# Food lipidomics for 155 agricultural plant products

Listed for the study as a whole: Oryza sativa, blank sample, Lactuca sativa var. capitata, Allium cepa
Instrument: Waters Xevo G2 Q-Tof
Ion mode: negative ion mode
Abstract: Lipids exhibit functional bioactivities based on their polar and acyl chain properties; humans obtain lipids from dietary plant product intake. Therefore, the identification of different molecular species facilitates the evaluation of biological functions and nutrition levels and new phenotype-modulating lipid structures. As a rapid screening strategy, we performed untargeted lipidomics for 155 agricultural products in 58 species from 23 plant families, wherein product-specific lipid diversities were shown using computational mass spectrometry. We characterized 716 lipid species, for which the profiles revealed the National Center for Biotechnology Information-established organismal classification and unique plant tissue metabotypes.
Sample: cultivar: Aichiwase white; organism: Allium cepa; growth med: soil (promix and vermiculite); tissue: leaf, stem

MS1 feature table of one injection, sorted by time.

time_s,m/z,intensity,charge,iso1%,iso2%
565,106.040,2.6e2,-,-,-
565,320.719,4.1e2,-,-,-
565,120.053,2.2e2,-,-,-
566,197.810,5.4e2,-,-,-
567,144.878,3.5e2,-,-,-
567,693.446,4.5e2,-,-,-
567,199.806,3.2e2,-,-,-
567,670.448,2.6e2,-,-,-
567,758.462,2.2e2,-,-,-
568,139.011,2.2e2,-,-,-
568,697.470,2.0e2,-,-,-
568,243.954,4.4e2,-,-,-
568,110.036,5.6e2,-,-,-
568,952.490,4.6e2,-,-,-
568,322.718,3.8e2,-,-,-
568,144.882,3.0e2,-,-,-
568,219.846,5.2e2,-,-,-
569,694.454,3.9e2,-,-,-
569,221.841,3.0e2,-,-,-
569,144.879,4.5e2,-,-,-
570,195.809,4.4e2,-,-,-
570,697.480,6.8e2,-,-,-
570,120.054,2.6e2,-,-,-
570,870.610,2.1e2,-,-,-
570,320.718,3.1e2,-,-,-
571,257.818,2.2e2,-,-,-
571,187.941,4.3e2,-,-,-
571,669.459,7.8e2,1,63,-
571,197.805,4.0e2,-,-,-
571,951.508,3.6e2,-,-,-
571,219.844,4.7e2,-,-,-
572,758.461,3.3e2,-,-,-
572,485.281,2.2e2,-,-,-
572,124.051,2.8e2,-,-,-
572,148.053,2.0e2,-,-,-
572,106.038,5.0e2,-,-,-
572,107.025,3.1e2,-,-,-
573,130.039,2.4e2,-,-,-
573,159.973,2.2e2,-,-,-
573,696.470,4.4e2,-,-,-
574,322.718,3.5e2,-,-,-
574,670.448,3.3e2,-,-,-
574,673.488,2.4e2,-,-,-
574,182.833,2.4e2,-,-,-
574,136.049,2.7e2,-,-,-
575,144.881,5.0e2,-,-,-
575,669.447,6.9e2,-,-,-
576,320.720,4.1e2,-,-,-
576,987.844,3.7e2,-,-,-
576,101.933,2.7e2,-,-,-
576,109.040,7.6e2,-,-,-
576,195.810,4.6e2,-,-,-
577,219.846,5.7e2,-,-,-
577,672.473,5.4e2,-,-,-
577,255.822,2.2e2,-,-,-
577,137.011,2.2e2,-,-,-
577,134.033,2.6e2,-,-,-
577,124.050,2.4e2,-,-,-
577,219.850,2.4e2,-,-,-
577,320.714,2.8e2,-,-,-
577,142.879,2.2e2,-,-,-
577,324.712,3.2e2,-,-,-
577,485.286,2.6e2,-,-,-
578,669.448,8.2e2,-,-,-
578,139.004,3.8e2,-,-,-
578,938.540,3.7e2,-,-,-
578,123.055,4.2e2,-,-,-
578,693.459,3.9e2,-,-,-
578,951.531,3.7e2,-,-,-
578,950.889,2.2e2,-,-,-
578,756.445,2.3e2,-,-,-
578,988.840,2.2e2,-,-,-
578,257.814,2.1e2,-,-,-
579,951.515,3.5e2,-,-,-
579,231.929,2.5e2,-,-,-
579,673.479,2.5e2,-,-,-
579,142.881,5.4e2,-,-,-
580,221.845,3.0e2,-,-,-
580,670.449,3.0e2,-,-,-
580,106.038,4.0e2,-,-,-
580,110.036,2.4e2,-,-,-
581,1003.842,6.5e2,1,49,-
581,672.474,5.7e2,-,-,-
581,670.458,2.6e2,-,-,-
581,201.958,4.2e2,-,-,-
581,134.036,2.9e2,-,-,-
581,164.835,2.1e2,-,-,-
581,671.471,7.7e2,-,-,-
581,199.804,4.2e2,-,-,-
581,320.711,2.9e2,-,-,-
581,694.452,2.6e2,-,-,-
581,157.934,2.5e2,-,-,-
581,939.543,2.2e2,-,-,-
582,144.881,5.1e2,-,-,-
582,691.437,2.4e2,-,-,-
582,123.055,3.3e2,-,-,-
582,124.052,2.5e2,-,-,-
582,219.850,4.1e2,-,-,-
582,159.981,2.5e2,-,-,-
583,322.713,5.9e2,-,-,-
583,952.507,3.8e2,-,-,-
583,142.884,2.9e2,-,-,-
583,123.059,2.8e2,-,-,-
583,124.055,2.7e2,-,-,-
583,257.817,3.2e2,-,-,-
584,197.805,5.6e2,-,-,-
584,951.507,2.4e2,-,-,-
584,320.720,3.6e2,-,-,-
585,134.033,3.9e2,-,-,-
585,123.054,4.2e2,-,-,-
585,322.717,4.1e2,-,-,-
585,938.549,7.1e2,-,-,-
585,159.978,3.5e2,-,-,-
585,231.930,2.1e2,-,-,-
585,255.818,2.0e2,-,-,-
585,669.457,6.0e2,-,-,-
586,870.612,2.9e2,-,-,-
586,101.936,2.5e2,-,-,-
586,769.446,2.5e2,-,-,-
586,130.039,2.3e2,-,-,-
586,199.807,3.3e2,-,-,-
587,136.050,3.5e2,-,-,-
587,696.472,3.1e2,-,-,-
587,318.719,2.6e2,-,-,-
587,197.808,4.8e2,-,-,-
587,221.845,3.5e2,-,-,-
587,938.535,3.2e2,-,-,-
587,124.048,2.8e2,-,-,-
588,106.038,6.8e2,-,-,-
588,159.977,4.4e2,-,-,-
588,195.811,4.9e2,-,-,-
588,257.817,4.6e2,-,-,-
588,199.808,2.6e2,-,-,-
588,669.445,6.8e2,-,-,-
588,144.882,4.6e2,-,-,-
588,219.846,4.1e2,-,-,-
589,320.715,4.5e2,-,-,-
589,146.967,3.9e2,-,-,-
589,261.892,2.8e2,-,-,-
589,324.719,2.3e2,-,-,-
589,134.035,4.4e2,-,-,-
589,123.055,2.8e2,-,-,-
589,322.710,7.0e2,-,-,-
589,672.467,4.0e2,-,-,-
589,697.474,3.2e2,-,-,-
590,197.805,8.5e2,-,-,-
590,670.459,2.6e2,-,-,-
591,159.977,3.4e2,-,-,-
591,119.947,2.5e2,-,-,-
591,127.050,2.0e2,-,-,-
591,127.055,2.7e2,-,-,-
592,219.844,5.4e2,-,-,-
592,148.053,2.2e2,-,-,-
592,199.805,2.6e2,-,-,-
593,142.881,4.1e2,-,-,-
593,693.448,2.8e2,-,-,-
593,672.480,3.8e2,-,-,-
593,197.808,6.7e2,-,-,-
594,696.464,2.4e2,-,-,-
594,144.880,4.9e2,-,-,-
594,159.978,3.7e2,-,-,-
594,691.439,2.9e2,-,-,-
594,769.437,2.0e2,-,-,-
595,672.466,3.9e2,-,-,-
595,148.050,2.2e2,-,-,-
595,106.040,3.4e2,-,-,-
595,485.275,2.6e2,-,-,-
596,696.473,5.1e2,-,-,-
596,195.810,3.9e2,-,-,-
596,951.512,2.7e2,-,-,-
596,199.801,4.3e2,-,-,-
596,938.530,3.0e2,-,-,-
597,197.806,5.1e2,-,-,-
597,672.479,4.1e2,-,-,-
597,136.049,3.0e2,-,-,-
597,160.840,2.3e2,-,-,-
597,142.884,3.1e2,-,-,-
597,150.066,4.3e2,-,-,-
597,219.847,3.1e2,-,-,-
597,669.447,8.5e2,-,-,-
598,137.036,3.9e2,-,-,-
598,755.443,5.3e2,-,-,-
598,320.717,5.0e2,-,-,-
598,162.896,2.5e2,-,-,-
598,139.005,2.7e2,-,-,-
599,951.522,2.8e2,-,-,-
599,130.041,2.5e2,-,-,-
599,318.723,2.6e2,-,-,-
599,937.538,7.6e2,-,-,-
600,148.052,2.6e2,-,-,-
600,142.885,2.2e2,-,-,-
600,697.478,3.4e2,-,-,-
600,734.458,2.3e2,-,-,-
601,195.812,3.9e2,-,-,-
601,324.709,3.4e2,-,-,-
601,187.939,2.6e2,-,-,-
601,322.714,8.4e2,-,-,-
601,139.010,2.5e2,-,-,-
601,146.964,2.0e2,-,-,-
601,134.035,2.6e2,-,-,-
601,257.818,2.1e2,-,-,-
602,938.551,4.7e2,-,-,-
602,219.843,3.3e2,-,-,-
602,144.880,5.5e2,-,-,-
603,324.714,2.5e2,-,-,-
603,123.057,4.7e2,-,-,-
603,320.719,4.0e2,-,-,-
604,142.885,3.3e2,-,-,-
604,691.447,2.3e2,-,-,-
604,669.453,6.2e2,-,-,-
604,142.881,4.2e2,-,-,-
604,951.511,2.2e2,-,-,-
605,197.808,5.6e2,-,-,-
605,130.042,3.3e2,-,-,-
605,106.040,4.0e2,-,-,-
605,195.813,3.6e2,-,-,-
605,187.940,3.0e2,-,-,-
605,485.288,2.6e2,-,-,-
606,430.636,2.5e2,-,-,-
606,134.893,2.3e2,-,-,-
606,219.845,4.6e2,-,-,-
606,125.035,2.8e2,-,-,-
606,136.052,2.5e2,-,-,-
606,693.441,3.9e2,-,-,-
607,162.837,3.6e2,-,-,-
607,197.811,3.1e2,-,-,-
607,157.932,2.3e2,-,-,-
607,672.465,3.9e2,-,-,-
607,127.051,3.4e2,-,-,-
607,399.925,2.5e2,-,-,-
607,123.053,2.1e2,-,-,-
608,144.884,3.2e2,-,-,-
608,952.506,3.2e2,-,-,-
608,953.527,2.1e2,-,-,-
609,672.478,5.4e2,-,-,-
609,696.470,3.6e2,-,-,-
609,159.975,2.6e2,-,-,-
609,670.455,3.0e2,-,-,-
609,261.891,2.2e2,-,-,-
609,734.462,2.0e2,-,-,-
609,320.718,3.7e2,-,-,-
609,693.453,3.4e2,-,-,-
609,697.491,3.4e2,-,-,-
609,106.041,2.8e2,-,-,-
609,142.881,2.2e2,-,-,-
610,324.720,2.6e2,-,-,-
610,158.974,8.6e2,-,-,-
610,671.468,7.3e2,-,-,-
610,938.537,3.4e2,-,-,-
610,187.942,3.2e2,-,-,-
611,142.885,2.8e2,-,-,-
611,148.051,2.4e2,-,-,-
611,669.456,8.0e2,-,-,-
611,851.831,3.7e2,-,-,-
611,852.819,2.9e2,-,-,-
611,693.443,3.4e2,-,-,-
612,696.470,3.8e2,-,-,-
612,127.047,2.7e2,-,-,-
612,691.443,2.7e2,-,-,-
612,937.520,8.1e2,-,-,-
612,219.845,5.8e2,-,-,-
612,219.851,4.2e2,-,-,-
613,144.879,4.5e2,-,-,-
613,101.931,4.2e2,-,-,-
613,221.840,5.1e2,-,-,-
613,953.528,2.5e2,-,-,-
613,286.761,2.4e2,-,-,-
613,255.823,2.3e2,-,-,-
613,197.806,5.8e2,-,-,-
613,670.462,4.1e2,-,-,-
613,123.053,2.6e2,-,-,-
614,159.976,2.5e2,-,-,-
614,201.956,2.4e2,-,-,-
614,952.506,4.3e2,-,-,-
614,669.449,4.9e2,-,-,-
614,320.718,3.1e2,-,-,-
614,134.033,2.3e2,-,-,-
614,124.050,2.6e2,-,-,-
614,137.039,2.1e2,-,-,-
615,693.450,4.2e2,-,-,-
615,672.476,3.8e2,-,-,-
615,696.473,4.9e2,-,-,-
615,939.548,2.8e2,-,-,-
615,195.807,6.4e2,-,-,-
616,324.717,2.2e2,-,-,-
616,142.882,3.9e2,-,-,-
616,669.444,7.9e2,-,-,-
616,691.441,3.7e2,-,-,-
616,485.286,3.0e2,-,-,-
616,106.042,2.4e2,-,-,-
617,697.481,2.9e2,-,-,-
617,133.041,4.6e2,-,-,-
618,109.044,4.7e2,-,-,-
618,195.812,4.2e2,-,-,-
618,187.945,3.4e2,-,-,-
618,282.917,2.6e2,-,-,-
618,219.846,4.9e2,-,-,-
619,951.515,3.9e2,1,39,-
619,842.588,2.4e2,-,-,-
619,669.448,8.5e2,-,-,-
619,144.880,5.2e2,-,-,-
619,696.469,4.4e2,-,-,-
619,672.462,4.5e2,-,-,-
619,221.842,3.1e2,-,-,-
620,197.806,5.5e2,-,-,-
620,698.493,2.4e2,-,-,-
620,691.426,2.2e2,-,-,-
620,286.760,2.1e2,-,-,-
620,670.464,2.6e2,-,-,-
621,182.837,2.6e2,-,-,-
621,673.484,2.6e2,-,-,-
621,142.884,3.7e2,-,-,-
621,199.803,3.7e2,-,-,-
621,122.034,3.3e2,-,-,-
621,693.442,3.4e2,-,-,-
622,324.965,2.4e2,-,-,-
622,195.808,4.5e2,-,-,-
622,324.719,2.0e2,-,-,-
622,110.041,2.2e2,-,-,-
622,696.471,5.4e2,-,-,-
622,106.037,4.5e2,-,-,-
622,952.535,2.1e2,-,-,-
623,134.033,5.4e2,-,-,-
623,286.752,3.7e2,-,-,-
623,101.932,2.9e2,-,-,-
623,951.525,2.5e2,-,-,-
623,672.464,4.2e2,-,-,-
623,124.052,2.7e2,-,-,-
624,127.050,2.6e2,-,-,-
624,221.844,4.1e2,-,-,-
624,697.473,3.4e2,-,-,-
624,187.944,7.1e2,-,-,-
624,139.002,6.2e2,-,-,-
624,121.041,3.6e2,-,-,-
624,938.528,2.7e2,-,-,-
625,952.506,4.3e2,-,-,-
625,146.965,2.0e2,-,-,-
625,320.716,3.9e2,-,-,-
625,221.843,3.8e2,-,-,-
625,148.051,2.7e2,-,-,-
626,485.276,3.2e2,-,-,-
626,123.060,2.1e2,-,-,-
626,197.807,5.9e2,-,-,-
626,255.825,2.8e2,-,-,-
626,670.448,2.6e2,-,-,-
626,182.980,2.2e2,-,-,-
627,693.457,4.3e2,-,-,-
627,146.964,2.4e2,-,-,-
627,106.038,2.7e2,-,-,-
627,672.489,2.9e2,-,-,-
628,112.995,3.6e2,-,-,-
628,109.037,7.2e2,-,-,-
628,144.881,5.0e2,-,-,-
628,952.489,2.2e2,-,-,-
629,769.430,2.7e2,-,-,-
629,320.720,3.4e2,-,-,-
629,102.930,2.5e2,-,-,-
629,187.944,2.2e2,-,-,-
629,697.476,3.2e2,-,-,-
630,142.881,5.4e2,-,-,-
630,180.837,8.5e2,-,-,-
631,144.880,5.9e2,-,-,-
631,672.477,3.2e2,-,-,-
631,322.710,5.5e2,-,-,-
631,669.441,5.3e2,1,59,-
631,123.055,3.2e2,-,-,-
631,195.810,2.9e2,-,-,-
631,139.005,2.7e2,-,-,-
632,320.712,5.4e2,-,-,-
632,951.500,2.8e2,-,-,-
632,112.998,2.4e2,-,-,-
632,121.042,3.9e2,-,-,-
632,107.025,2.5e2,-,-,-
632,157.930,2.3e2,-,-,-
632,695.472,7.6e2,-,-,-
633,187.940,2.5e2,-,-,-
633,322.716,5.3e2,-,-,-
633,937.535,4.2e2,1,79,-
633,195.813,2.8e2,-,-,-
633,101.932,3.3e2,-,-,-
633,672.470,3.7e2,-,-,-
634,669.449,8.3e2,-,-,-
634,697.483,3.9e2,-,-,-
634,261.887,2.9e2,-,-,-
635,146.967,2.0e2,-,-,-
635,321.969,2.1e2,-,-,-
635,320.719,4.4e2,-,-,-
636,106.042,3.0e2,-,-,-
636,134.035,2.9e2,-,-,-
636,148.052,3.5e2,-,-,-
636,195.807,4.1e2,-,-,-
636,881.858,3.8e2,-,-,-
636,939.538,2.2e2,-,-,-
636,101.933,3.7e2,-,-,-
637,324.718,2.6e2,-,-,-
637,693.436,3.6e2,-,-,-
637,672.482,3.2e2,-,-,-
637,139.048,3.2e2,-,-,-
638,937.531,5.6e2,1,70,-
638,201.959,2.5e2,-,-,-
